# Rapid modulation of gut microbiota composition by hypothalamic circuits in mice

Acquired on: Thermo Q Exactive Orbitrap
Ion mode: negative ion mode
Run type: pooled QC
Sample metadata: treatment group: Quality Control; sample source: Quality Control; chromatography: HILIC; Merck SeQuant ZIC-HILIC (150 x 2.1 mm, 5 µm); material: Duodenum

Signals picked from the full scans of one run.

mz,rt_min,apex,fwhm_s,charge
371.2304,9.22,6.6e4,16,-
90.9872,9.22,5.6e4,65,-
138.8614,9.22,5.1e4,116,-
134.8663,9.28,5.6e5,119,-
395.0963,9.28,3.7e5,10,-
287.0078,9.28,2.8e5,13,-
217.0194,9.28,2.4e5,10,-
263.0171,9.28,2.0e5,10,-
66.0098,9.28,1.8e5,103,-
500.2720,9.28,1.5e5,13,-
284.1615,9.28,1.3e5,23,-
747.5663,9.28,8.6e4,13,-
94.0054,9.28,5.1e4,32,-
91.0272,9.33,3.3e5,74,-
136.8644,9.33,2.7e5,122,-
169.0517,9.33,2.4e5,122,-
243.0553,9.33,2.3e5,13,-
160.8501,9.33,2.1e5,29,-
138.9719,9.33,2.1e5,26,-
317.0646,9.33,1.7e5,16,-
327.0934,9.33,1.4e5,10,-
269.0877,9.33,1.4e5,13,-
102.9578,9.33,1.3e5,39,-
125.0258,9.33,1.0e5,48,-
212.9991,9.33,9.9e4,23,-
183.0053,9.33,6.9e4,48,-
319.0617,9.33,6.8e4,16,-
352.1647,9.38,5.1e5,10,1
160.8377,9.38,2.1e5,16,-
180.9007,9.38,7.7e4,32,-
419.1968,9.38,6.5e4,19,-
192.9296,9.38,5.0e4,89,-
370.1208,9.38,4.5e4,23,-
272.0621,9.44,6.1e5,16,-
302.1721,9.44,4.9e5,23,1
209.0673,9.44,4.8e5,23,-
191.8560,9.44,4.3e5,23,-
338.1489,9.44,3.7e5,13,-
159.8798,9.44,3.4e5,23,-
432.1922,9.44,3.1e5,10,-
185.8666,9.44,2.9e5,19,-
161.8768,9.44,1.9e5,23,-
160.8516,9.44,1.9e5,19,-
258.1092,9.44,1.9e5,10,-
214.8806,9.44,1.8e5,13,-
141.8691,9.44,1.7e5,19,-
83.0256,9.44,1.7e5,45,-
223.0859,9.44,1.7e5,16,-
255.0721,9.44,1.1e5,16,-
417.2355,9.44,1.1e5,19,-
340.1462,9.44,1.0e5,29,-
183.8493,9.44,7.5e4,16,-
453.2120,9.44,7.5e4,32,-
425.1985,9.44,7.4e4,22,-
225.0827,9.44,7.3e4,16,-
151.0624,9.44,3.6e4,16,-
231.1354,9.49,6.4e5,19,-
289.0694,9.49,5.8e5,16,-
409.1859,9.49,5.0e5,13,-
68.9958,9.49,4.9e5,39,-
219.8458,9.49,4.1e5,32,-
256.8220,9.49,3.9e5,32,-
375.1711,9.49,3.6e5,19,-
299.0983,9.49,3.5e5,16,-
258.8188,9.49,3.5e5,32,-
190.9294,9.49,3.2e5,83,-
221.8430,9.49,3.1e5,26,-
261.8131,9.49,2.8e5,29,-
133.0102,9.49,1.9e5,35,-
444.2463,9.49,1.6e5,26,-
228.9827,9.49,1.0e5,39,-
119.9483,9.49,6.1e4,39,-
480.2230,9.49,5.4e4,16,-
197.0231,9.49,5.1e4,26,-
291.0664,9.55,1.8e5,16,-
235.9266,9.55,1.2e5,23,-
84.0097,9.55,1.0e5,49,-
165.0315,9.55,5.3e4,64,-
69.0095,9.55,4.7e4,80,-
293.1141,9.60,6.6e5,13,-
254.0154,9.60,5.7e5,26,1
210.9322,9.60,5.6e5,13,-
172.9588,9.60,4.5e5,29,-
316.1515,9.60,3.4e5,16,-
170.8718,9.60,1.8e5,13,-
146.0835,9.60,1.6e5,13,-
209.9349,9.60,1.6e5,16,-
130.9313,9.60,1.3e5,90,-
172.8688,9.60,1.2e5,13,-
460.2208,9.60,1.2e5,19,-
126.8822,9.60,1.0e5,23,-
229.0059,9.60,8.7e4,16,-
183.0003,9.60,6.6e4,35,-
227.1041,9.60,6.3e4,16,-
116.9085,9.60,6.3e4,51,-
84.9437,9.60,5.0e4,38,-
155.0480,9.60,2.7e4,32,-
116.0730,9.65,6.9e5,13,-
82.9546,9.65,5.5e5,52,-
235.9539,9.65,4.2e5,13,-
248.9219,9.65,3.8e5,26,-
385.2093,9.65,3.4e5,13,-
403.2205,9.65,2.1e5,10,-
459.2458,9.65,1.9e5,29,-
642.3475,9.65,1.9e5,13,-
84.9518,9.65,1.8e5,52,-
135.9722,9.65,1.7e5,55,-
290.1177,9.65,1.5e5,26,-
320.1287,9.65,1.5e5,19,-
138.0209,9.65,8.2e4,183,-
498.2902,9.65,6.6e4,26,-
114.0209,9.65,5.9e4,32,-
122.9770,9.65,5.7e4,54,-
91.0230,9.65,4.9e4,19,-
133.0565,9.65,4.6e4,73,-
237.0619,9.65,4.4e4,19,-
150.0242,9.71,4.0e5,13,-
334.1443,9.71,3.8e5,19,-
357.2146,9.71,2.9e5,13,-
314.1722,9.71,1.4e5,13,-
294.1229,9.71,1.2e5,16,-
118.9054,9.71,7.0e4,32,-
91.0188,9.71,6.8e4,58,-
219.0814,9.76,4.7e5,19,-
253.0960,9.76,2.8e5,19,-
545.2922,9.76,2.3e5,19,-
463.1870,9.76,2.1e5,10,-
359.1938,9.76,1.9e5,48,1
488.2720,9.76,1.8e5,16,-
470.2617,9.76,1.4e5,16,-
395.1709,9.76,1.3e5,13,-
313.0534,9.76,1.3e5,19,-
280.1150,9.76,1.0e5,13,-
277.0510,9.76,7.0e4,45,-
513.2712,9.76,5.2e4,23,-
141.9868,9.76,5.0e4,54,-
259.1297,9.82,6.8e5,13,1
278.1145,9.82,5.5e5,13,-
135.0325,9.82,5.1e5,38,-
212.0241,9.82,3.2e5,13,-
330.1672,9.82,3.2e5,23,1
341.1833,9.82,1.6e5,16,-
146.9398,9.82,1.3e5,64,-
387.1886,9.82,1.3e5,16,-
96.0100,9.82,1.2e5,86,-
456.2458,9.82,9.8e4,13,-
107.9951,9.82,7.9e4,77,-
134.0009,9.82,7.6e4,54,-
326.1305,9.82,7.2e4,23,-
313.0773,9.82,7.0e4,13,-
474.2561,9.82,6.6e4,29,-
139.0050,9.82,6.2e4,89,-
115.0414,9.82,5.7e4,108,-
500.2719,9.82,4.5e4,32,-
191.9952,9.82,3.8e4,26,-
490.2308,9.82,3.2e4,16,-
131.0362,9.87,5.9e5,16,-
87.0094,9.87,5.6e5,64,-
397.1832,9.87,3.8e5,10,-
133.0207,9.87,2.8e5,64,-
269.0877,9.87,2.4e5,13,-
293.0490,9.87,2.2e5,19,-
585.2897,9.87,1.8e5,13,-
85.0300,9.87,1.4e5,16,-
263.0174,9.87,1.4e5,16,-
445.2307,9.87,1.3e5,29,-
229.0060,9.87,9.6e4,25,-
174.0135,9.87,7.2e4,61,-
132.9744,9.87,5.8e4,73,-
529.2977,9.87,4.9e4,23,-
157.0517,9.87,3.7e4,45,-
267.0728,9.87,3.4e4,25,-
529.2620,9.92,6.2e5,13,-
149.0465,9.92,5.4e5,22,-
135.0198,9.92,4.2e5,80,-
133.0113,9.92,2.7e5,23,-
316.1515,9.92,2.6e5,16,-
332.1827,9.92,2.5e5,16,-
401.2044,9.92,2.1e5,16,-
248.0540,9.92,2.1e5,10,-
324.1333,9.92,1.8e5,29,-
405.1808,9.92,1.4e5,13,-
189.0912,9.92,1.3e5,16,-
394.1630,9.92,1.0e5,19,-
238.0209,9.92,8.2e4,80,-
486.2566,9.92,6.9e4,55,-
179.0627,9.92,5.9e4,26,-
146.0471,9.98,3.9e5,57,-
386.2046,9.98,3.8e5,13,-
329.1831,9.98,3.7e5,16,-
239.0776,9.98,2.4e5,22,-
365.1599,9.98,2.1e5,10,-
103.0048,9.98,1.8e5,23,-
197.0675,9.98,1.3e5,70,-
172.0990,9.98,1.3e5,48,-
412.2202,9.98,1.3e5,19,-
151.0623,9.98,1.2e5,60,-
63.9926,9.98,9.8e4,35,-
430.2307,9.98,9.8e4,29,-
358.1176,9.98,9.2e4,19,-
100.0049,9.98,8.4e4,38,-
144.9931,9.98,7.6e4,32,-
161.0103,9.98,7.0e4,80,-
197.0230,9.98,6.2e4,16,-
245.1143,10.03,6.3e5,13,-
163.0817,10.03,5.9e5,13,-
154.0466,10.03,3.1e5,13,-
179.0671,10.03,2.6e5,16,-
147.0310,10.03,2.1e5,54,-
360.1780,10.03,6.6e4,19,-
185.0941,10.03,3.2e4,26,-
133.0114,10.08,2.7e5,35,-
296.9816,10.08,7.3e4,35,-
315.1675,10.13,7.0e5,13,1
351.1439,10.13,4.0e5,13,1
378.1634,10.13,3.7e5,9,-
91.0274,10.13,3.7e5,29,-
249.0914,10.13,2.1e5,13,-
273.0201,10.13,2.0e5,42,-
157.9323,10.13,9.8e4,64,-
175.0388,10.13,8.7e4,16,-
235.9265,10.13,7.7e4,16,-
346.1623,10.13,7.7e4,38,-
471.2572,10.13,6.7e4,13,-
114.0210,10.13,6.4e4,29,-
327.0945,10.13,6.3e4,38,-
188.0937,10.13,5.6e4,32,-
460.2410,10.13,5.0e4,54,-
237.0369,10.13,4.6e4,13,-
431.2149,10.13,4.1e4,38,-
362.8754,10.13,3.1e4,22,-
487.2517,10.19,5.5e5,13,-
267.9526,10.19,2.8e5,54,-
133.0105,10.19,2.4e5,93,-
114.0574,10.19,2.4e5,51,-
184.9935,10.19,2.3e5,16,-
390.8704,10.19,1.9e5,45,1
400.2203,10.19,1.1e5,19,-
91.0151,10.19,9.9e4,38,-
133.0230,10.19,8.4e4,41,-
472.2413,10.19,8.3e4,13,-
422.1898,10.19,8.3e4,16,-
189.9411,10.19,7.0e4,19,-
280.1071,10.19,6.9e4,13,-
408.8811,10.19,6.2e4,44,-
205.0361,10.19,6.1e4,102,-
300.1567,10.19,5.9e4,16,-
80.9650,10.19,5.3e4,16,-
138.0322,10.19,4.5e4,35,-
127.0051,10.19,4.3e4,32,-
255.2329,10.19,4.2e4,96,-
183.0560,10.19,2.4e4,25,-
229.9375,10.24,6.3e5,64,1
189.8589,10.24,4.7e5,22,-
244.1305,10.24,3.7e5,13,-
133.0210,10.24,1.9e5,35,-
345.1782,10.24,1.5e5,25,-
229.0047,10.24,7.9e4,41,-
191.8561,10.24,7.6e4,22,-
320.1288,10.24,7.5e4,19,-
134.0506,10.24,6.9e4,61,-
159.8798,10.24,6.4e4,22,-
144.0467,10.24,5.2e4,16,-
442.2308,10.24,3.9e4,67,-
158.9402,10.24,3.8e4,25,-
255.0191,10.24,3.0e4,13,-
165.0204,10.24,3.0e4,38,-
287.0521,10.29,5.7e5,13,-
256.0286,10.29,4.3e5,13,-
174.0570,10.29,3.3e5,13,-
188.9427,10.29,1.6e5,32,-
157.9774,10.29,9.0e4,35,-
513.2681,10.29,8.9e4,22,-
129.9376,10.29,7.6e4,67,-
214.8806,10.29,7.6e4,16,-
273.9420,10.29,5.5e4,38,-
209.9348,10.29,5.2e4,22,-
91.0219,10.29,5.0e4,22,-
82.9466,10.29,3.5e4,38,-
98.9499,10.35,6.3e5,29,-
236.9714,10.35,3.3e5,16,-
249.9424,10.35,2.9e5,67,-
186.9347,10.35,2.2e5,70,-
100.9470,10.35,2.2e5,25,-
210.9322,10.35,2.2e5,22,-
302.0730,10.35,2.0e5,19,-
332.1255,10.35,1.8e5,19,-
112.9889,10.35,1.5e5,32,-
389.2046,10.35,1.3e5,25,-
194.0256,10.35,9.3e4,22,-
245.9474,10.35,9.1e4,73,-
425.1813,10.35,8.7e4,16,-
142.9452,10.35,6.3e4,35,-
159.9731,10.35,6.2e4,32,-
117.0571,10.35,5.5e4,38,-
141.0319,10.35,5.2e4,35,-
119.9483,10.35,4.9e4,32,-
143.9533,10.35,4.4e4,41,-
202.9298,10.35,4.3e4,25,-
304.2363,10.35,4.1e4,73,-
201.0888,10.35,3.9e4,48,-
156.0058,10.35,3.6e4,32,-
326.1300,10.35,3.1e4,16,-
248.9219,10.40,6.6e5,32,-
208.9353,10.40,5.0e5,19,-
235.9540,10.40,4.8e5,19,-
190.0189,10.40,3.9e5,25,-
444.2101,10.40,3.7e5,19,-
146.9672,10.40,3.3e5,29,-
233.9304,10.40,3.2e5,67,-
172.9588,10.40,3.1e5,44,-
219.0151,10.40,3.0e5,60,-
318.1672,10.40,2.7e5,25,-
221.9033,10.40,2.3e5,35,-
112.0417,10.40,2.0e5,25,-
236.0053,10.40,2.0e5,19,-
375.1890,10.40,2.0e5,13,-
124.9563,10.40,1.7e5,22,-
158.0833,10.40,1.4e5,119,-
403.2205,10.40,1.4e5,29,-
66.0098,10.40,1.3e5,41,-
144.9246,10.40,1.2e5,29,-
96.9611,10.40,1.1e5,25,-
116.9300,10.40,1.0e5,25,-
177.0414,10.40,1.0e5,41,-
175.9427,10.40,9.5e4,54,-
237.0620,10.40,8.1e4,48,-
371.1938,10.40,7.7e4,25,-
236.9538,10.40,7.5e4,22,-
185.9483,10.40,6.7e4,77,-
180.9740,10.40,6.6e4,32,-
286.9120,10.40,6.3e4,19,-
249.9220,10.40,6.2e4,29,-
325.2388,10.40,5.6e4,67,-
311.2229,10.40,5.2e4,79,-
173.0830,10.40,5.0e4,47,-
156.0314,10.40,5.0e4,48,-
268.9527,10.40,4.4e4,29,-
237.9506,10.40,4.2e4,25,-
143.0726,10.40,3.2e4,32,-
191.0572,10.40,3.1e4,32,-
74.0249,10.40,2.2e4,35,-
173.0941,10.45,6.3e5,13,1
207.0516,10.45,5.3e5,173,1
86.0001,10.45,4.5e5,25,-
120.0138,10.45,2.9e5,19,-
90.9802,10.45,2.1e5,29,-
203.9373,10.45,1.9e5,80,-
354.1439,10.45,1.5e5,13,-
182.9971,10.45,1.2e5,80,-
113.0006,10.45,1.1e5,54,-
187.0985,10.45,1.1e5,83,-
159.0311,10.45,6.9e4,67,-
100.9345,10.45,6.0e4,29,-
236.0781,10.45,5.9e4,32,-
171.0674,10.45,5.3e4,67,-
194.0830,10.45,4.9e4,48,-
158.0470,10.45,4.7e4,19,-
416.2150,10.45,4.6e4,32,-
243.0625,10.45,4.3e4,73,-
227.9371,10.45,4.0e4,35,-
162.0241,10.45,3.9e4,19,-
165.0568,10.45,3.9e4,44,-
217.9925,10.45,3.8e4,19,-
417.1991,10.45,3.4e4,22,-
130.0408,10.45,2.7e4,35,-
75.0090,10.50,4.4e5,125,-
154.9998,10.50,4.1e5,54,-
90.9820,10.50,2.6e5,22,-
154.0158,10.50,1.9e5,60,-
351.1529,10.50,1.3e5,25,-
120.0712,10.50,1.1e5,67,-
142.9829,10.50,1.1e5,25,-
126.0322,10.50,1.0e5,86,-
428.2153,10.50,1.0e5,9,-
178.0519,10.50,8.8e4,70,-
614.3169,10.50,8.7e4,19,-
222.0270,10.50,8.6e4,64,-
192.0676,10.50,8.5e4,64,-
72.9933,10.50,8.1e4,106,-
179.0360,10.50,7.9e4,32,-
88.0046,10.50,7.4e4,160,-
229.0060,10.50,7.3e4,48,-
173.0577,10.50,6.7e4,128,-
373.1730,10.50,5.7e4,19,-
176.0395,10.50,5.3e4,51,-
302.1358,10.50,4.4e4,25,-
147.0133,10.50,4.4e4,19,-
115.0454,10.50,3.9e4,22,-
283.2641,10.50,3.9e4,57,-
196.0552,10.50,3.0e4,19,-
90.9812,10.56,4.0e5,77,-
146.0834,10.56,3.3e5,16,-
315.1676,10.56,1.5e5,13,-
196.0753,10.56,1.3e5,13,-
125.0006,10.56,1.1e5,54,-
188.0573,10.56,1.0e5,48,-
190.0552,10.56,1.0e5,67,-
337.1369,10.56,9.7e4,16,-
274.0907,10.56,9.4e4,13,-
